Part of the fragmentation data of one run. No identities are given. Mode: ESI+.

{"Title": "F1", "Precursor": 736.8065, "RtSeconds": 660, "ms2": [
  {"mz": 117.0870, "intensity": 79},
  {"mz": 157.1159, "intensity": 57},
  {"mz": 175.1272, "intensity": 80},
  {"mz": 432.2564, "intensity": 49},
  {"mz": 433.2625, "intensity": 46},
  {"mz": 438.2760, "intensity": 53},
  {"mz": 447.2756, "intensity": 53},
  {"mz": 454.2670, "intensity": 50},
  {"mz": 483.2900, "intensity": 67},
  {"mz": 505.3164, "intensity": 47},
  {"mz": 563.3534, "intensity": 47},
  {"mz": 621.3959, "intensity": 67},
  {"mz": 679.4379, "intensity": 47},
  {"mz": 736.8069, "intensity": 999}
]}

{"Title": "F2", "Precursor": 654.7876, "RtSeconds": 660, "ms2": [
  {"mz": 117.0875, "intensity": 919},
  {"mz": 175.1268, "intensity": 586},
  {"mz": 361.2051, "intensity": 520},
  {"mz": 389.2388, "intensity": 523},
  {"mz": 409.2542, "intensity": 616},
  {"mz": 419.2474, "intensity": 896},
  {"mz": 424.2579, "intensity": 639},
  {"mz": 438.2735, "intensity": 528},
  {"mz": 447.2765, "intensity": 999},
  {"mz": 477.2903, "intensity": 723},
  {"mz": 505.3166, "intensity": 836},
  {"mz": 563.3582, "intensity": 578},
  {"mz": 593.3683, "intensity": 553},
  {"mz": 651.4161, "intensity": 565}
]}

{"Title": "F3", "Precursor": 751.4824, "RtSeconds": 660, "ms2": [
  {"mz": 117.0883, "intensity": 74},
  {"mz": 157.1182, "intensity": 78},
  {"mz": 166.0842, "intensity": 57},
  {"mz": 175.1268, "intensity": 78},
  {"mz": 389.2267, "intensity": 69},
  {"mz": 438.2696, "intensity": 60},
  {"mz": 447.2683, "intensity": 96},
  {"mz": 467.2929, "intensity": 62},
  {"mz": 505.3178, "intensity": 68},
  {"mz": 563.3521, "intensity": 77},
  {"mz": 621.3937, "intensity": 68},
  {"mz": 679.4292, "intensity": 63},
  {"mz": 737.4762, "intensity": 70},
  {"mz": 751.4830, "intensity": 999}
]}

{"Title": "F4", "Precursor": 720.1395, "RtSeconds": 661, "ms2": [
  {"mz": 99.0765, "intensity": 709},
  {"mz": 115.0702, "intensity": 531},
  {"mz": 117.0855, "intensity": 999},
  {"mz": 133.0797, "intensity": 470},
  {"mz": 157.1141, "intensity": 491},
  {"mz": 175.1259, "intensity": 729},
  {"mz": 233.1660, "intensity": 510},
  {"mz": 438.2705, "intensity": 517},
  {"mz": 439.2610, "intensity": 437},
  {"mz": 447.2737, "intensity": 668},
  {"mz": 467.2871, "intensity": 501},
  {"mz": 505.3132, "intensity": 489},
  {"mz": 679.4316, "intensity": 516},
  {"mz": 717.1205, "intensity": 866}
]}

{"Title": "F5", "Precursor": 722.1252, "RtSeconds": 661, "ms2": [
  {"mz": 87.0402, "intensity": 47},
  {"mz": 99.0758, "intensity": 51},
  {"mz": 151.0794, "intensity": 52},
  {"mz": 175.1250, "intensity": 67},
  {"mz": 389.2329, "intensity": 48},
  {"mz": 409.2542, "intensity": 97},
  {"mz": 417.2511, "intensity": 57},
  {"mz": 438.2642, "intensity": 50},
  {"mz": 447.2748, "intensity": 95},
  {"mz": 461.2705, "intensity": 48},
  {"mz": 505.3073, "intensity": 68},
  {"mz": 621.3948, "intensity": 56},
  {"mz": 679.4330, "intensity": 81},
  {"mz": 722.1268, "intensity": 999}
]}

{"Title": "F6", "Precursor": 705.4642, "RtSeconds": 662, "ms2": [
  {"mz": 117.0863, "intensity": 202},
  {"mz": 157.1178, "intensity": 209},
  {"mz": 175.1254, "intensity": 305},
  {"mz": 263.1777, "intensity": 156},
  {"mz": 424.2578, "intensity": 162},
  {"mz": 447.2717, "intensity": 144},
  {"mz": 477.2792, "intensity": 202},
  {"mz": 482.2988, "intensity": 194},
  {"mz": 702.1077, "intensity": 639},
  {"mz": 702.4431, "intensity": 999},
  {"mz": 702.7787, "intensity": 614},
  {"mz": 703.1132, "intensity": 257},
  {"mz": 703.4385, "intensity": 177},
  {"mz": 703.9463, "intensity": 217}
]}

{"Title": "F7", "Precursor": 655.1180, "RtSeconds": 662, "ms2": [
  {"mz": 117.0857, "intensity": 807},
  {"mz": 175.1272, "intensity": 816},
  {"mz": 361.2070, "intensity": 614},
  {"mz": 389.2351, "intensity": 999},
  {"mz": 419.2428, "intensity": 637},
  {"mz": 424.2591, "intensity": 639},
  {"mz": 447.2736, "intensity": 672},
  {"mz": 453.2740, "intensity": 775},
  {"mz": 477.2844, "intensity": 667},
  {"mz": 505.3135, "intensity": 707},
  {"mz": 535.3253, "intensity": 583},
  {"mz": 563.3512, "intensity": 672},
  {"mz": 593.3647, "intensity": 659},
  {"mz": 651.4037, "intensity": 638}
]}

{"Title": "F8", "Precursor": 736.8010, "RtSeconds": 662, "ms2": [
  {"mz": 99.0755, "intensity": 71},
  {"mz": 117.0867, "intensity": 89},
  {"mz": 175.1259, "intensity": 51},
  {"mz": 313.1852, "intensity": 53},
  {"mz": 367.2053, "intensity": 54},
  {"mz": 380.2307, "intensity": 49},
  {"mz": 389.2347, "intensity": 71},
  {"mz": 396.2231, "intensity": 58},
  {"mz": 425.2440, "intensity": 53},
  {"mz": 447.2714, "intensity": 85},
  {"mz": 563.3549, "intensity": 68},
  {"mz": 621.3907, "intensity": 70},
  {"mz": 679.4379, "intensity": 84},
  {"mz": 736.8014, "intensity": 999}
]}

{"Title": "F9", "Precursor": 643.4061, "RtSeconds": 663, "ms2": [
  {"mz": 117.0844, "intensity": 66},
  {"mz": 157.1139, "intensity": 32},
  {"mz": 389.2354, "intensity": 48},
  {"mz": 409.2464, "intensity": 33},
  {"mz": 433.2531, "intensity": 43},
  {"mz": 447.2729, "intensity": 64},
  {"mz": 460.2817, "intensity": 32},
  {"mz": 491.2960, "intensity": 38},
  {"mz": 505.3116, "intensity": 49},
  {"mz": 549.3359, "intensity": 35},
  {"mz": 563.3541, "intensity": 45},
  {"mz": 607.3710, "intensity": 53},
  {"mz": 621.3874, "intensity": 52},
  {"mz": 643.4050, "intensity": 999}
]}

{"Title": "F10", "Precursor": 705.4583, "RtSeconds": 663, "ms2": [
  {"mz": 99.0749, "intensity": 322},
  {"mz": 117.0856, "intensity": 729},
  {"mz": 157.1157, "intensity": 298},
  {"mz": 175.1226, "intensity": 436},
  {"mz": 419.2375, "intensity": 331},
  {"mz": 447.2688, "intensity": 353},
  {"mz": 482.2912, "intensity": 324},
  {"mz": 505.3078, "intensity": 414},
  {"mz": 563.3476, "intensity": 280},
  {"mz": 651.4035, "intensity": 327},
  {"mz": 679.4261, "intensity": 292},
  {"mz": 702.1065, "intensity": 461},
  {"mz": 702.4410, "intensity": 999},
  {"mz": 702.7776, "intensity": 513}
]}

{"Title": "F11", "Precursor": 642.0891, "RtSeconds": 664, "ms2": [
  {"mz": 117.0862, "intensity": 880},
  {"mz": 389.2368, "intensity": 867},
  {"mz": 402.2441, "intensity": 564},
  {"mz": 431.2590, "intensity": 601},
  {"mz": 433.2542, "intensity": 759},
  {"mz": 447.2717, "intensity": 999},
  {"mz": 489.2979, "intensity": 690},
  {"mz": 491.2961, "intensity": 525},
  {"mz": 505.3062, "intensity": 873},
  {"mz": 549.3332, "intensity": 635},
  {"mz": 563.3500, "intensity": 704},
  {"mz": 607.3688, "intensity": 482},
  {"mz": 621.3879, "intensity": 954},
  {"mz": 639.0704, "intensity": 482}
]}

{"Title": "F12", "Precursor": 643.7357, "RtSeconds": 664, "ms2": [
  {"mz": 117.0840, "intensity": 42},
  {"mz": 375.2164, "intensity": 29},
  {"mz": 389.2299, "intensity": 45},
  {"mz": 402.2366, "intensity": 27},
  {"mz": 409.2453, "intensity": 34},
  {"mz": 431.2581, "intensity": 36},
  {"mz": 433.2546, "intensity": 38},
  {"mz": 447.2692, "intensity": 37},
  {"mz": 467.2854, "intensity": 29},
  {"mz": 491.2924, "intensity": 34},
  {"mz": 505.3075, "intensity": 39},
  {"mz": 563.3425, "intensity": 33},
  {"mz": 621.3806, "intensity": 33},
  {"mz": 643.7372, "intensity": 999}
]}

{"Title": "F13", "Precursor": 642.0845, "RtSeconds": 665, "ms2": [
  {"mz": 117.0842, "intensity": 744},
  {"mz": 157.1131, "intensity": 546},
  {"mz": 175.1236, "intensity": 619},
  {"mz": 380.2291, "intensity": 649},
  {"mz": 389.2314, "intensity": 627},
  {"mz": 431.2567, "intensity": 757},
  {"mz": 433.2588, "intensity": 498},
  {"mz": 447.2697, "intensity": 999},
  {"mz": 460.2762, "intensity": 599},
  {"mz": 491.2948, "intensity": 599},
  {"mz": 505.3098, "intensity": 747},
  {"mz": 563.3414, "intensity": 718},
  {"mz": 607.3712, "intensity": 608},
  {"mz": 621.3817, "intensity": 507}
]}

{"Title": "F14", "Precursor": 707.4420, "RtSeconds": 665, "ms2": [
  {"mz": 117.0844, "intensity": 55},
  {"mz": 157.1117, "intensity": 47},
  {"mz": 175.1249, "intensity": 49},
  {"mz": 389.2289, "intensity": 44},
  {"mz": 410.2336, "intensity": 56},
  {"mz": 438.2628, "intensity": 46},
  {"mz": 439.2548, "intensity": 47},
  {"mz": 447.2713, "intensity": 54},
  {"mz": 468.2747, "intensity": 48},
  {"mz": 496.3021, "intensity": 47},
  {"mz": 505.3040, "intensity": 47},
  {"mz": 563.3470, "intensity": 43},
  {"mz": 681.4104, "intensity": 42},
  {"mz": 707.4432, "intensity": 999}
]}

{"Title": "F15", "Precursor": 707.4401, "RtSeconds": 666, "ms2": [
  {"mz": 99.0745, "intensity": 56},
  {"mz": 117.0844, "intensity": 55},
  {"mz": 389.2289, "intensity": 57},
  {"mz": 391.2065, "intensity": 45},
  {"mz": 410.2350, "intensity": 45},
  {"mz": 439.2518, "intensity": 66},
  {"mz": 447.2672, "intensity": 57},
  {"mz": 467.2871, "intensity": 39},
  {"mz": 497.2921, "intensity": 43},
  {"mz": 526.3082, "intensity": 49},
  {"mz": 563.3411, "intensity": 47},
  {"mz": 621.3823, "intensity": 46},
  {"mz": 679.4219, "intensity": 46},
  {"mz": 707.4382, "intensity": 999}
]}

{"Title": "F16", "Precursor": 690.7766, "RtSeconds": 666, "ms2": [
  {"mz": 117.0838, "intensity": 324},
  {"mz": 157.1126, "intensity": 318},
  {"mz": 175.1241, "intensity": 291},
  {"mz": 190.8907, "intensity": 401},
  {"mz": 389.2271, "intensity": 347},
  {"mz": 417.2400, "intensity": 272},
  {"mz": 446.2613, "intensity": 266},
  {"mz": 447.2663, "intensity": 315},
  {"mz": 504.3005, "intensity": 268},
  {"mz": 563.3466, "intensity": 296},
  {"mz": 621.3778, "intensity": 366},
  {"mz": 687.4232, "intensity": 604},
  {"mz": 687.7582, "intensity": 999},
  {"mz": 688.0904, "intensity": 515}
]}

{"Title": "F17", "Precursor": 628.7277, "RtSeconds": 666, "ms2": [
  {"mz": 117.0836, "intensity": 38},
  {"mz": 175.1231, "intensity": 46},
  {"mz": 351.2063, "intensity": 41},
  {"mz": 389.2280, "intensity": 87},
  {"mz": 409.2450, "intensity": 38},
  {"mz": 438.2666, "intensity": 47},
  {"mz": 447.2702, "intensity": 75},
  {"mz": 467.2770, "intensity": 47},
  {"mz": 496.3025, "intensity": 51},
  {"mz": 505.3090, "intensity": 84},
  {"mz": 525.3192, "intensity": 36},
  {"mz": 563.3427, "intensity": 51},
  {"mz": 621.3785, "intensity": 57},
  {"mz": 628.7237, "intensity": 999}
]}

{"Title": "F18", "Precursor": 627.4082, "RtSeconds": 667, "ms2": [
  {"mz": 117.0840, "intensity": 603},
  {"mz": 380.2280, "intensity": 548},
  {"mz": 389.2282, "intensity": 744},
  {"mz": 409.2449, "intensity": 678},
  {"mz": 438.2633, "intensity": 525},
  {"mz": 447.2659, "intensity": 999},
  {"mz": 467.2828, "intensity": 657},
  {"mz": 505.3062, "intensity": 836},
  {"mz": 506.3093, "intensity": 427},
  {"mz": 563.3384, "intensity": 665},
  {"mz": 621.3829, "intensity": 885},
  {"mz": 624.0536, "intensity": 609},
  {"mz": 624.3876, "intensity": 683},
  {"mz": 624.7232, "intensity": 465}
]}

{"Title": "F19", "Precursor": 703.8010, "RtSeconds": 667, "ms2": [
  {"mz": 117.0844, "intensity": 999},
  {"mz": 389.2296, "intensity": 713},
  {"mz": 409.2443, "intensity": 589},
  {"mz": 410.2334, "intensity": 626},
  {"mz": 439.2590, "intensity": 555},
  {"mz": 447.2697, "intensity": 741},
  {"mz": 468.2766, "intensity": 616},
  {"mz": 497.2956, "intensity": 771},
  {"mz": 505.3060, "intensity": 633},
  {"mz": 563.3464, "intensity": 568},
  {"mz": 621.3842, "intensity": 687},
  {"mz": 679.4241, "intensity": 586},
  {"mz": 681.3979, "intensity": 639},
  {"mz": 702.1002, "intensity": 649}
]}

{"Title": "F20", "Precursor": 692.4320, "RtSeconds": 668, "ms2": [
  {"mz": 117.0836, "intensity": 48},
  {"mz": 175.1236, "intensity": 34},
  {"mz": 190.8924, "intensity": 36},
  {"mz": 359.2037, "intensity": 33},
  {"mz": 389.2292, "intensity": 30},
  {"mz": 409.2434, "intensity": 41},
  {"mz": 417.2421, "intensity": 30},
  {"mz": 447.2688, "intensity": 64},
  {"mz": 505.3062, "intensity": 46},
  {"mz": 563.3428, "intensity": 32},
  {"mz": 621.3826, "intensity": 32},
  {"mz": 637.3724, "intensity": 29},
  {"mz": 679.4216, "intensity": 44},
  {"mz": 692.4305, "intensity": 999}
]}

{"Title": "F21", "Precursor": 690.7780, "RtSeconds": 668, "ms2": [
  {"mz": 117.0839, "intensity": 999},
  {"mz": 175.1223, "intensity": 679},
  {"mz": 190.8908, "intensity": 544},
  {"mz": 233.1635, "intensity": 428},
  {"mz": 389.2271, "intensity": 432},
  {"mz": 405.2266, "intensity": 437},
  {"mz": 446.2614, "intensity": 436},
  {"mz": 447.2648, "intensity": 757},
  {"mz": 505.3081, "intensity": 682},
  {"mz": 637.3788, "intensity": 455},
  {"mz": 679.4233, "intensity": 459},
  {"mz": 687.4221, "intensity": 639},
  {"mz": 687.7551, "intensity": 826},
  {"mz": 688.0889, "intensity": 439}
]}

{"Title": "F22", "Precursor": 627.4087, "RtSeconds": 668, "ms2": [
  {"mz": 117.0843, "intensity": 619},
  {"mz": 175.1228, "intensity": 333},
  {"mz": 313.1804, "intensity": 445},
  {"mz": 351.2088, "intensity": 294},
  {"mz": 371.2220, "intensity": 315},
  {"mz": 389.2303, "intensity": 650},
  {"mz": 409.2410, "intensity": 429},
  {"mz": 438.2629, "intensity": 557},
  {"mz": 447.2657, "intensity": 999},
  {"mz": 467.2838, "intensity": 433},
  {"mz": 505.3037, "intensity": 792},
  {"mz": 563.3427, "intensity": 599},
  {"mz": 621.3839, "intensity": 697},
  {"mz": 624.3924, "intensity": 293}
]}

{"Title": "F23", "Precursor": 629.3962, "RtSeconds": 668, "ms2": [
  {"mz": 117.0833, "intensity": 79},
  {"mz": 175.1231, "intensity": 51},
  {"mz": 351.2047, "intensity": 53},
  {"mz": 380.2264, "intensity": 79},
  {"mz": 389.2290, "intensity": 75},
  {"mz": 409.2437, "intensity": 89},
  {"mz": 438.2686, "intensity": 76},
  {"mz": 447.2675, "intensity": 159},
  {"mz": 467.2819, "intensity": 82},
  {"mz": 505.3087, "intensity": 110},
  {"mz": 563.3445, "intensity": 101},
  {"mz": 621.3835, "intensity": 115},
  {"mz": 622.3834, "intensity": 46},
  {"mz": 629.3936, "intensity": 999}
]}

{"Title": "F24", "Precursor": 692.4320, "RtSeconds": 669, "ms2": [
  {"mz": 117.0852, "intensity": 29},
  {"mz": 190.8911, "intensity": 27},
  {"mz": 388.2215, "intensity": 26},
  {"mz": 389.2290, "intensity": 25},
  {"mz": 409.2476, "intensity": 26},
  {"mz": 417.2447, "intensity": 26},
  {"mz": 446.2600, "intensity": 39},
  {"mz": 447.2660, "intensity": 36},
  {"mz": 467.2880, "intensity": 33},
  {"mz": 505.3075, "intensity": 41},
  {"mz": 533.3157, "intensity": 30},
  {"mz": 621.3821, "intensity": 30},
  {"mz": 679.4185, "intensity": 33},
  {"mz": 692.4315, "intensity": 999}
]}

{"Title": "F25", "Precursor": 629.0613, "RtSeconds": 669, "ms2": [
  {"mz": 380.2262, "intensity": 36},
  {"mz": 389.2302, "intensity": 56},
  {"mz": 409.2458, "intensity": 55},
  {"mz": 409.7459, "intensity": 25},
  {"mz": 438.2650, "intensity": 39},
  {"mz": 447.2658, "intensity": 67},
  {"mz": 467.2834, "intensity": 28},
  {"mz": 496.2991, "intensity": 25},
  {"mz": 505.3071, "intensity": 59},
  {"mz": 506.3090, "intensity": 23},
  {"mz": 525.3200, "intensity": 23},
  {"mz": 563.3464, "intensity": 57},
  {"mz": 621.3820, "intensity": 48},
  {"mz": 629.0605, "intensity": 999}
]}

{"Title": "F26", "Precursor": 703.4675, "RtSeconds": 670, "ms2": [
  {"mz": 117.0848, "intensity": 999},
  {"mz": 175.1238, "intensity": 702},
  {"mz": 233.1630, "intensity": 605},
  {"mz": 380.2259, "intensity": 614},
  {"mz": 389.2312, "intensity": 809},
  {"mz": 391.2091, "intensity": 668},
  {"mz": 409.2455, "intensity": 575},
  {"mz": 410.2364, "intensity": 706},
  {"mz": 447.2654, "intensity": 712},
  {"mz": 449.2470, "intensity": 687},
  {"mz": 468.2722, "intensity": 699},
  {"mz": 505.3058, "intensity": 908},
  {"mz": 621.3817, "intensity": 810},
  {"mz": 679.4237, "intensity": 745}
]}

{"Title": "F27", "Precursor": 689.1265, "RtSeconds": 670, "ms2": [
  {"mz": 117.0845, "intensity": 984},
  {"mz": 175.1250, "intensity": 928},
  {"mz": 233.1620, "intensity": 503},
  {"mz": 380.2253, "intensity": 539},
  {"mz": 389.2325, "intensity": 999},
  {"mz": 417.2429, "intensity": 716},
  {"mz": 446.2598, "intensity": 903},
  {"mz": 447.2660, "intensity": 911},
  {"mz": 505.3072, "intensity": 802},
  {"mz": 521.3019, "intensity": 534},
  {"mz": 563.3438, "intensity": 761},
  {"mz": 621.3807, "intensity": 885},
  {"mz": 679.4197, "intensity": 773},
  {"mz": 687.4280, "intensity": 544}
]}

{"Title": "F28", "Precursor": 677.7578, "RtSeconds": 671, "ms2": [
  {"mz": 117.0830, "intensity": 46},
  {"mz": 175.1236, "intensity": 40},
  {"mz": 389.2303, "intensity": 37},
  {"mz": 409.2435, "intensity": 45},
  {"mz": 419.2396, "intensity": 41},
  {"mz": 424.2489, "intensity": 46},
  {"mz": 438.2684, "intensity": 45},
  {"mz": 447.2680, "intensity": 67},
  {"mz": 496.3052, "intensity": 37},
  {"mz": 505.3079, "intensity": 35},
  {"mz": 563.3525, "intensity": 50},
  {"mz": 621.3872, "intensity": 59},
  {"mz": 651.3989, "intensity": 37},
  {"mz": 677.7588, "intensity": 999}
]}

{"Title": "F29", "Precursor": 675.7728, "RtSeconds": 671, "ms2": [
  {"mz": 99.0763, "intensity": 519},
  {"mz": 115.0700, "intensity": 411},
  {"mz": 117.0844, "intensity": 785},
  {"mz": 389.2318, "intensity": 440},
  {"mz": 409.2449, "intensity": 405},
  {"mz": 438.2656, "intensity": 402},
  {"mz": 447.2672, "intensity": 549},
  {"mz": 453.2690, "intensity": 520},
  {"mz": 482.2867, "intensity": 581},
  {"mz": 511.3093, "intensity": 446},
  {"mz": 563.3470, "intensity": 587},
  {"mz": 672.7511, "intensity": 686},
  {"mz": 673.0873, "intensity": 999},
  {"mz": 673.4183, "intensity": 560}
]}

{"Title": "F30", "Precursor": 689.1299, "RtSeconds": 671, "ms2": [
  {"mz": 99.0745, "intensity": 707},
  {"mz": 117.0847, "intensity": 639},
  {"mz": 175.1238, "intensity": 942},
  {"mz": 233.1635, "intensity": 694},
  {"mz": 389.2267, "intensity": 768},
  {"mz": 405.2227, "intensity": 659},
  {"mz": 417.2422, "intensity": 626},
  {"mz": 446.2605, "intensity": 606},
  {"mz": 447.2689, "intensity": 999},
  {"mz": 463.2658, "intensity": 597},
  {"mz": 505.3064, "intensity": 899},
  {"mz": 563.3511, "intensity": 919},
  {"mz": 621.3900, "intensity": 710},
  {"mz": 679.4237, "intensity": 904}
]}

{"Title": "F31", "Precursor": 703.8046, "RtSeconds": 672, "ms2": [
  {"mz": 117.0850, "intensity": 823},
  {"mz": 175.1240, "intensity": 744},
  {"mz": 381.2167, "intensity": 741},
  {"mz": 389.2319, "intensity": 719},
  {"mz": 410.2386, "intensity": 764},
  {"mz": 439.2519, "intensity": 758},
  {"mz": 447.2675, "intensity": 843},
  {"mz": 449.2494, "intensity": 788},
  {"mz": 468.2776, "intensity": 975},
  {"mz": 497.2952, "intensity": 738},
  {"mz": 505.3110, "intensity": 999},
  {"mz": 563.3486, "intensity": 806},
  {"mz": 621.3831, "intensity": 833},
  {"mz": 701.7722, "intensity": 792}
]}

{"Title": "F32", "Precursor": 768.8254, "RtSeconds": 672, "ms2": [
  {"mz": 117.0848, "intensity": 999},
  {"mz": 175.1221, "intensity": 672},
  {"mz": 177.1053, "intensity": 464},
  {"mz": 461.2648, "intensity": 316},
  {"mz": 477.2837, "intensity": 337},
  {"mz": 505.2933, "intensity": 350},
  {"mz": 512.2980, "intensity": 327},
  {"mz": 737.4634, "intensity": 398},
  {"mz": 744.8093, "intensity": 435},
  {"mz": 745.1443, "intensity": 479},
  {"mz": 765.1350, "intensity": 398},
  {"mz": 765.4678, "intensity": 606},
  {"mz": 765.8038, "intensity": 452},
  {"mz": 766.1389, "intensity": 335}
]}

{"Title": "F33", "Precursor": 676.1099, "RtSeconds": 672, "ms2": [
  {"mz": 117.0855, "intensity": 991},
  {"mz": 175.1250, "intensity": 771},
  {"mz": 233.1625, "intensity": 532},
  {"mz": 419.2418, "intensity": 560},
  {"mz": 424.2507, "intensity": 634},
  {"mz": 447.2683, "intensity": 799},
  {"mz": 482.2959, "intensity": 606},
  {"mz": 505.3105, "intensity": 999},
  {"mz": 563.3434, "intensity": 804},
  {"mz": 593.3555, "intensity": 736},
  {"mz": 621.3864, "intensity": 539},
  {"mz": 672.7557, "intensity": 523},
  {"mz": 673.0931, "intensity": 528},
  {"mz": 673.4192, "intensity": 596}
]}

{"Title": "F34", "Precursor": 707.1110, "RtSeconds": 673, "ms2": [
  {"mz": 117.0860, "intensity": 56},
  {"mz": 175.1249, "intensity": 38},
  {"mz": 389.2342, "intensity": 51},
  {"mz": 438.2675, "intensity": 36},
  {"mz": 439.2600, "intensity": 35},
  {"mz": 447.2750, "intensity": 45},
  {"mz": 468.2742, "intensity": 57},
  {"mz": 505.3082, "intensity": 55},
  {"mz": 563.3441, "intensity": 43},
  {"mz": 621.3865, "intensity": 40},
  {"mz": 623.3687, "intensity": 46},
  {"mz": 679.4272, "intensity": 48},
  {"mz": 681.4079, "intensity": 54},
  {"mz": 707.1105, "intensity": 999}
]}

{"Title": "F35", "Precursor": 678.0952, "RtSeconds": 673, "ms2": [
  {"mz": 361.2000, "intensity": 43},
  {"mz": 389.2347, "intensity": 65},
  {"mz": 395.2340, "intensity": 48},
  {"mz": 409.2490, "intensity": 50},
  {"mz": 419.2422, "intensity": 76},
  {"mz": 424.2523, "intensity": 70},
  {"mz": 438.2683, "intensity": 66},
  {"mz": 447.2745, "intensity": 55},
  {"mz": 453.2728, "intensity": 64},
  {"mz": 482.2884, "intensity": 45},
  {"mz": 505.3095, "intensity": 59},
  {"mz": 621.3915, "intensity": 66},
  {"mz": 651.3956, "intensity": 44},
  {"mz": 678.0967, "intensity": 999}
]}

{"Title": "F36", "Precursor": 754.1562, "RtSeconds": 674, "ms2": [
  {"mz": 99.0758, "intensity": 653},
  {"mz": 115.0699, "intensity": 475},
  {"mz": 117.0850, "intensity": 902},
  {"mz": 133.0797, "intensity": 791},
  {"mz": 175.1250, "intensity": 810},
  {"mz": 233.1663, "intensity": 736},
  {"mz": 391.2098, "intensity": 445},
  {"mz": 491.2967, "intensity": 459},
  {"mz": 505.3122, "intensity": 438},
  {"mz": 637.3872, "intensity": 468},
  {"mz": 723.4481, "intensity": 572},
  {"mz": 750.7997, "intensity": 999},
  {"mz": 751.1348, "intensity": 898},
  {"mz": 751.4648, "intensity": 697}
]}

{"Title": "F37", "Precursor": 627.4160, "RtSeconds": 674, "ms2": [
  {"mz": 117.0855, "intensity": 564},
  {"mz": 175.1249, "intensity": 348},
  {"mz": 313.1852, "intensity": 427},
  {"mz": 371.2260, "intensity": 344},
  {"mz": 380.2289, "intensity": 449},
  {"mz": 389.2349, "intensity": 890},
  {"mz": 409.2520, "intensity": 499},
  {"mz": 438.2711, "intensity": 529},
  {"mz": 447.2733, "intensity": 999},
  {"mz": 467.2875, "intensity": 645},
  {"mz": 467.7904, "intensity": 353},
  {"mz": 505.3103, "intensity": 867},
  {"mz": 563.3513, "intensity": 851},
  {"mz": 621.3913, "intensity": 910}
]}

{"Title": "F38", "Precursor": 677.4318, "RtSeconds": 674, "ms2": [
  {"mz": 117.0853, "intensity": 45},
  {"mz": 157.1150, "intensity": 34},
  {"mz": 175.1236, "intensity": 39},
  {"mz": 389.2361, "intensity": 38},
  {"mz": 409.2540, "intensity": 32},
  {"mz": 419.2398, "intensity": 38},
  {"mz": 424.2514, "intensity": 45},
  {"mz": 438.2718, "intensity": 41},
  {"mz": 447.2723, "intensity": 56},
  {"mz": 453.2717, "intensity": 48},
  {"mz": 511.3138, "intensity": 31},
  {"mz": 621.3898, "intensity": 36},
  {"mz": 651.3979, "intensity": 41},
  {"mz": 677.4298, "intensity": 999}
]}

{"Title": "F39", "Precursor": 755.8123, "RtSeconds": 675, "ms2": [
  {"mz": 99.0745, "intensity": 41},
  {"mz": 115.0696, "intensity": 42},
  {"mz": 117.0848, "intensity": 88},
  {"mz": 157.1156, "intensity": 42},
  {"mz": 175.1265, "intensity": 37},
  {"mz": 233.1655, "intensity": 55},
  {"mz": 389.2338, "intensity": 40},
  {"mz": 438.2691, "intensity": 39},
  {"mz": 454.2656, "intensity": 36},
  {"mz": 461.2745, "intensity": 37},
  {"mz": 621.3857, "intensity": 36},
  {"mz": 679.4291, "intensity": 37},
  {"mz": 737.4661, "intensity": 34},
  {"mz": 755.8099, "intensity": 999}
]}

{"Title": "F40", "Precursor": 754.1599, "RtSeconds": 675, "ms2": [
  {"mz": 99.0749, "intensity": 654},
  {"mz": 115.0702, "intensity": 421},
  {"mz": 117.0848, "intensity": 999},
  {"mz": 133.0795, "intensity": 525},
  {"mz": 157.1162, "intensity": 607},
  {"mz": 175.1254, "intensity": 648},
  {"mz": 233.1640, "intensity": 483},
  {"mz": 512.3044, "intensity": 427},
  {"mz": 563.3503, "intensity": 423},
  {"mz": 607.3781, "intensity": 430},
  {"mz": 679.4285, "intensity": 535},
  {"mz": 711.4282, "intensity": 436},
  {"mz": 750.8037, "intensity": 728},
  {"mz": 751.1360, "intensity": 872}
]}

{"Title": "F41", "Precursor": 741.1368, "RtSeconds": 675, "ms2": [
  {"mz": 117.0851, "intensity": 83},
  {"mz": 157.1147, "intensity": 62},
  {"mz": 175.1241, "intensity": 62},
  {"mz": 389.2358, "intensity": 60},
  {"mz": 409.2528, "intensity": 66},
  {"mz": 438.2672, "intensity": 103},
  {"mz": 447.2722, "intensity": 81},
  {"mz": 467.2916, "intensity": 97},
  {"mz": 496.3096, "intensity": 78},
  {"mz": 563.3517, "intensity": 69},
  {"mz": 621.3895, "intensity": 75},
  {"mz": 679.4360, "intensity": 79},
  {"mz": 737.4739, "intensity": 90},
  {"mz": 741.1358, "intensity": 999}
]}

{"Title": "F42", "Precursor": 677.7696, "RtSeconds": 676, "ms2": [
  {"mz": 117.0859, "intensity": 45},
  {"mz": 380.2310, "intensity": 36},
  {"mz": 389.2326, "intensity": 40},
  {"mz": 395.2379, "intensity": 33},
  {"mz": 409.2530, "intensity": 30},
  {"mz": 419.2465, "intensity": 30},
  {"mz": 424.2568, "intensity": 36},
  {"mz": 447.2747, "intensity": 44},
  {"mz": 453.2732, "intensity": 37},
  {"mz": 477.2840, "intensity": 32},
  {"mz": 505.3151, "intensity": 32},
  {"mz": 563.3539, "intensity": 35},
  {"mz": 621.3943, "intensity": 31},
  {"mz": 677.7682, "intensity": 999}
]}

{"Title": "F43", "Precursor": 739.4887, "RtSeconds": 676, "ms2": [
  {"mz": 157.1164, "intensity": 560},
  {"mz": 175.1272, "intensity": 646},
  {"mz": 389.2367, "intensity": 807},
  {"mz": 409.2530, "intensity": 501},
  {"mz": 447.2738, "intensity": 671},
  {"mz": 467.2936, "intensity": 590},
  {"mz": 496.3098, "intensity": 507},
  {"mz": 505.3120, "intensity": 775},
  {"mz": 621.3906, "intensity": 465},
  {"mz": 679.4327, "intensity": 589},
  {"mz": 736.1273, "intensity": 519},
  {"mz": 736.4667, "intensity": 999},
  {"mz": 736.8093, "intensity": 689},
  {"mz": 737.4711, "intensity": 875}
]}

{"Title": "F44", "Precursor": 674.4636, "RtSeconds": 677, "ms2": [
  {"mz": 117.0861, "intensity": 999},
  {"mz": 175.1259, "intensity": 766},
  {"mz": 233.1672, "intensity": 623},
  {"mz": 361.2072, "intensity": 613},
  {"mz": 380.2311, "intensity": 650},
  {"mz": 389.2371, "intensity": 837},
  {"mz": 419.2447, "intensity": 623},
  {"mz": 424.2563, "intensity": 685},
  {"mz": 447.2715, "intensity": 875},
  {"mz": 477.2863, "intensity": 849},
  {"mz": 505.3174, "intensity": 871},
  {"mz": 563.3558, "intensity": 843},
  {"mz": 621.3902, "intensity": 712},
  {"mz": 651.3976, "intensity": 731}
]}

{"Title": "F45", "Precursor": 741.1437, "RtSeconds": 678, "ms2": [
  {"mz": 117.0869, "intensity": 70},
  {"mz": 175.1269, "intensity": 64},
  {"mz": 409.2547, "intensity": 64},
  {"mz": 438.2757, "intensity": 59},
  {"mz": 447.2767, "intensity": 83},
  {"mz": 467.2921, "intensity": 57},
  {"mz": 496.3153, "intensity": 53},
  {"mz": 554.3483, "intensity": 53},
  {"mz": 563.3541, "intensity": 51},
  {"mz": 621.3995, "intensity": 63},
  {"mz": 679.4410, "intensity": 72},
  {"mz": 737.4766, "intensity": 77},
  {"mz": 738.4803, "intensity": 53},
  {"mz": 741.1436, "intensity": 999}
]}

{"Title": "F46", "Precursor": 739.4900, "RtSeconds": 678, "ms2": [
  {"mz": 117.0873, "intensity": 741},
  {"mz": 157.1176, "intensity": 488},
  {"mz": 175.1281, "intensity": 706},
  {"mz": 389.2352, "intensity": 501},
  {"mz": 409.2549, "intensity": 537},
  {"mz": 438.2693, "intensity": 569},
  {"mz": 447.2769, "intensity": 690},
  {"mz": 467.2948, "intensity": 457},
  {"mz": 505.3134, "intensity": 611},
  {"mz": 563.3545, "intensity": 530},
  {"mz": 621.3922, "intensity": 487},
  {"mz": 736.1367, "intensity": 500},
  {"mz": 736.4697, "intensity": 586},
  {"mz": 737.4782, "intensity": 999}
]}

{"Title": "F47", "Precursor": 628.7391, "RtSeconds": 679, "ms2": [
  {"mz": 117.0863, "intensity": 41},
  {"mz": 313.1874, "intensity": 33},
  {"mz": 380.2339, "intensity": 47},
  {"mz": 380.7375, "intensity": 31},
  {"mz": 389.2376, "intensity": 71},
  {"mz": 409.2549, "intensity": 61},
  {"mz": 438.2743, "intensity": 46},
  {"mz": 447.2775, "intensity": 72},
  {"mz": 467.2905, "intensity": 36},
  {"mz": 496.3159, "intensity": 39},
  {"mz": 505.3181, "intensity": 93},
  {"mz": 563.3564, "intensity": 62},
  {"mz": 621.3961, "intensity": 80},
  {"mz": 628.7393, "intensity": 999}
]}

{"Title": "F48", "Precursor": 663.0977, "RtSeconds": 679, "ms2": [
  {"mz": 117.0866, "intensity": 37},
  {"mz": 158.9579, "intensity": 30},
  {"mz": 375.2223, "intensity": 38},
  {"mz": 389.2382, "intensity": 37},
  {"mz": 431.2647, "intensity": 45},
  {"mz": 433.2628, "intensity": 34},
  {"mz": 447.2802, "intensity": 48},
  {"mz": 467.2927, "intensity": 29},
  {"mz": 496.3142, "intensity": 34},
  {"mz": 505.3199, "intensity": 43},
  {"mz": 549.3415, "intensity": 36},
  {"mz": 563.3546, "intensity": 31},
  {"mz": 621.3987, "intensity": 35},
  {"mz": 663.0967, "intensity": 999}
]}

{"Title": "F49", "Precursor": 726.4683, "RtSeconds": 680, "ms2": [
  {"mz": 117.0877, "intensity": 47},
  {"mz": 157.1187, "intensity": 34},
  {"mz": 175.1282, "intensity": 44},
  {"mz": 186.1160, "intensity": 34},
  {"mz": 389.2368, "intensity": 37},
  {"mz": 391.2134, "intensity": 35},
  {"mz": 424.2565, "intensity": 33},
  {"mz": 431.2655, "intensity": 34},
  {"mz": 453.2771, "intensity": 42},
  {"mz": 468.2858, "intensity": 38},
  {"mz": 511.3163, "intensity": 33},
  {"mz": 677.4349, "intensity": 44},
  {"mz": 709.4448, "intensity": 34},
  {"mz": 726.4680, "intensity": 999}
]}

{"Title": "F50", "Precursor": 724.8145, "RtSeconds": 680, "ms2": [
  {"mz": 117.0869, "intensity": 904},
  {"mz": 157.1178, "intensity": 438},
  {"mz": 175.1268, "intensity": 848},
  {"mz": 424.2560, "intensity": 397},
  {"mz": 447.2798, "intensity": 418},
  {"mz": 453.2754, "intensity": 464},
  {"mz": 467.2977, "intensity": 343},
  {"mz": 593.3638, "intensity": 371},
  {"mz": 621.3984, "intensity": 435},
  {"mz": 677.7784, "intensity": 479},
  {"mz": 679.4341, "intensity": 343},
  {"mz": 721.4658, "intensity": 999},
  {"mz": 721.7975, "intensity": 889},
  {"mz": 722.1327, "intensity": 597}
]}

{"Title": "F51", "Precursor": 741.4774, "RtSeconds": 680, "ms2": [
  {"mz": 117.0872, "intensity": 121},
  {"mz": 175.1266, "intensity": 92},
  {"mz": 389.2393, "intensity": 97},
  {"mz": 409.2525, "intensity": 80},
  {"mz": 438.2745, "intensity": 137},
  {"mz": 447.2756, "intensity": 119},
  {"mz": 467.2942, "intensity": 85},
  {"mz": 496.3127, "intensity": 104},
  {"mz": 505.3200, "intensity": 107},
  {"mz": 563.3568, "intensity": 96},
  {"mz": 621.3981, "intensity": 98},
  {"mz": 679.4359, "intensity": 104},
  {"mz": 737.4776, "intensity": 93},
  {"mz": 741.4772, "intensity": 999}
]}

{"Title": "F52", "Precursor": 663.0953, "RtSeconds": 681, "ms2": [
  {"mz": 117.0870, "intensity": 51},
  {"mz": 375.2224, "intensity": 36},
  {"mz": 389.2353, "intensity": 40},
  {"mz": 409.2535, "intensity": 46},
  {"mz": 431.2678, "intensity": 35},
  {"mz": 433.2632, "intensity": 39},
  {"mz": 438.2740, "intensity": 51},
  {"mz": 447.2789, "intensity": 53},
  {"mz": 491.3058, "intensity": 35},
  {"mz": 505.3204, "intensity": 41},
  {"mz": 563.3577, "intensity": 36},
  {"mz": 607.3812, "intensity": 40},
  {"mz": 621.3953, "intensity": 37},
  {"mz": 663.0966, "intensity": 999}
]}

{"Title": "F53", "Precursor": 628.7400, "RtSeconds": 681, "ms2": [
  {"mz": 117.0867, "intensity": 38},
  {"mz": 158.9580, "intensity": 35},
  {"mz": 226.9439, "intensity": 37},
  {"mz": 351.2119, "intensity": 34},
  {"mz": 389.2373, "intensity": 49},
  {"mz": 409.2515, "intensity": 44},
  {"mz": 438.2698, "intensity": 32},
  {"mz": 447.2797, "intensity": 61},
  {"mz": 467.2971, "intensity": 33},
  {"mz": 496.3141, "intensity": 32},
  {"mz": 505.3162, "intensity": 60},
  {"mz": 563.3541, "intensity": 55},
  {"mz": 621.3987, "intensity": 55},
  {"mz": 628.7396, "intensity": 999}
]}

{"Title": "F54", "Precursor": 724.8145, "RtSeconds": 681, "ms2": [
  {"mz": 99.0765, "intensity": 554},
  {"mz": 117.0874, "intensity": 999},
  {"mz": 175.1267, "intensity": 918},
  {"mz": 186.1185, "intensity": 515},
  {"mz": 438.2729, "intensity": 431},
  {"mz": 439.2656, "intensity": 576},
  {"mz": 447.2803, "intensity": 543},
  {"mz": 449.2575, "intensity": 521},
  {"mz": 497.3076, "intensity": 472},
  {"mz": 505.3149, "intensity": 499},
  {"mz": 621.3984, "intensity": 508},
  {"mz": 679.4318, "intensity": 505},
  {"mz": 721.4590, "intensity": 939},
  {"mz": 721.7976, "intensity": 638}
]}

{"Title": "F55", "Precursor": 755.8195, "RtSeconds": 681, "ms2": [
  {"mz": 117.0862, "intensity": 74},
  {"mz": 157.1167, "intensity": 56},
  {"mz": 186.1179, "intensity": 46},
  {"mz": 389.2357, "intensity": 48},
  {"mz": 409.2533, "intensity": 45},
  {"mz": 438.2740, "intensity": 61},
  {"mz": 447.2772, "intensity": 65},
  {"mz": 467.2887, "intensity": 45},
  {"mz": 505.3113, "intensity": 46},
  {"mz": 563.3563, "intensity": 50},
  {"mz": 621.3942, "intensity": 46},
  {"mz": 679.4404, "intensity": 52},
  {"mz": 737.4739, "intensity": 73},
  {"mz": 755.8185, "intensity": 999}
]}

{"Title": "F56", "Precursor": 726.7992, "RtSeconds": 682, "ms2": [
  {"mz": 117.0874, "intensity": 63},
  {"mz": 175.1283, "intensity": 55},
  {"mz": 233.1661, "intensity": 45},
  {"mz": 389.2318, "intensity": 56},
  {"mz": 417.2485, "intensity": 40},
  {"mz": 439.2656, "intensity": 49},
  {"mz": 447.2757, "intensity": 71},
  {"mz": 497.3035, "intensity": 47},
  {"mz": 505.3172, "intensity": 47},
  {"mz": 526.3223, "intensity": 49},
  {"mz": 621.3932, "intensity": 41},
  {"mz": 677.4374, "intensity": 40},
  {"mz": 679.4396, "intensity": 58},
  {"mz": 726.8031, "intensity": 999}
]}

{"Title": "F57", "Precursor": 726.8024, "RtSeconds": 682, "ms2": [
  {"mz": 99.0772, "intensity": 44},
  {"mz": 117.0872, "intensity": 74},
  {"mz": 157.1160, "intensity": 42},
  {"mz": 175.1284, "intensity": 53},
  {"mz": 186.1193, "intensity": 42},
  {"mz": 410.2425, "intensity": 53},
  {"mz": 438.2711, "intensity": 48},
  {"mz": 439.2632, "intensity": 41},
  {"mz": 447.2739, "intensity": 47},
  {"mz": 449.2570, "intensity": 50},
  {"mz": 468.2819, "intensity": 44},
  {"mz": 475.2875, "intensity": 41},
  {"mz": 621.3985, "intensity": 44},
  {"mz": 726.8028, "intensity": 999}
]}

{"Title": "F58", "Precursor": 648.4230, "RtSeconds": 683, "ms2": [
  {"mz": 117.0866, "intensity": 50},
  {"mz": 175.1270, "intensity": 37},
  {"mz": 186.1190, "intensity": 37},
  {"mz": 389.2379, "intensity": 72},
  {"mz": 409.2526, "intensity": 75},
  {"mz": 438.2739, "intensity": 51},
  {"mz": 447.2793, "intensity": 69},
  {"mz": 467.2913, "intensity": 41},
  {"mz": 467.7933, "intensity": 41},
  {"mz": 505.3140, "intensity": 69},
  {"mz": 525.3336, "intensity": 34},
  {"mz": 563.3529, "intensity": 52},
  {"mz": 621.3965, "intensity": 72},
  {"mz": 648.4208, "intensity": 999}
]}

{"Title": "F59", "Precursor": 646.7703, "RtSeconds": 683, "ms2": [
  {"mz": 117.0871, "intensity": 549},
  {"mz": 175.1281, "intensity": 580},
  {"mz": 233.1700, "intensity": 467},
  {"mz": 389.2381, "intensity": 731},
  {"mz": 409.2534, "intensity": 484},
  {"mz": 438.2751, "intensity": 720},
  {"mz": 447.2765, "intensity": 850},
  {"mz": 467.2975, "intensity": 588},
  {"mz": 505.3195, "intensity": 910},
  {"mz": 563.3591, "intensity": 863},
  {"mz": 621.3968, "intensity": 999},
  {"mz": 643.4188, "intensity": 895},
  {"mz": 643.7488, "intensity": 932},
  {"mz": 644.0849, "intensity": 624}
]}

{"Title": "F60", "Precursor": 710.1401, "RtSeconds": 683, "ms2": [
  {"mz": 117.0855, "intensity": 370},
  {"mz": 157.1164, "intensity": 229},
  {"mz": 175.1247, "intensity": 372},
  {"mz": 417.2497, "intensity": 230},
  {"mz": 446.2732, "intensity": 276},
  {"mz": 447.2764, "intensity": 225},
  {"mz": 463.2747, "intensity": 225},
  {"mz": 475.2882, "intensity": 244},
  {"mz": 505.3090, "intensity": 309},
  {"mz": 563.3541, "intensity": 218},
  {"mz": 706.7870, "intensity": 504},
  {"mz": 707.1215, "intensity": 999},
  {"mz": 707.1959, "intensity": 219},
  {"mz": 707.4518, "intensity": 807}
]}

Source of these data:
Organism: Rattus norvegicus
Acquired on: impact
Study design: Untargeted LC-MS/MS metabolomics of rat cecal contents arranged in a 96-deep-well plate, with blank wells interleaved between samples.
Preparation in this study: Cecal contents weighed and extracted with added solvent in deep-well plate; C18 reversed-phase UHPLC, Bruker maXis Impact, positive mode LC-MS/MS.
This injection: material: cecal content; method: C18 reversed-phase UHPLC, positive mode, Bruker maXis Impact
Repository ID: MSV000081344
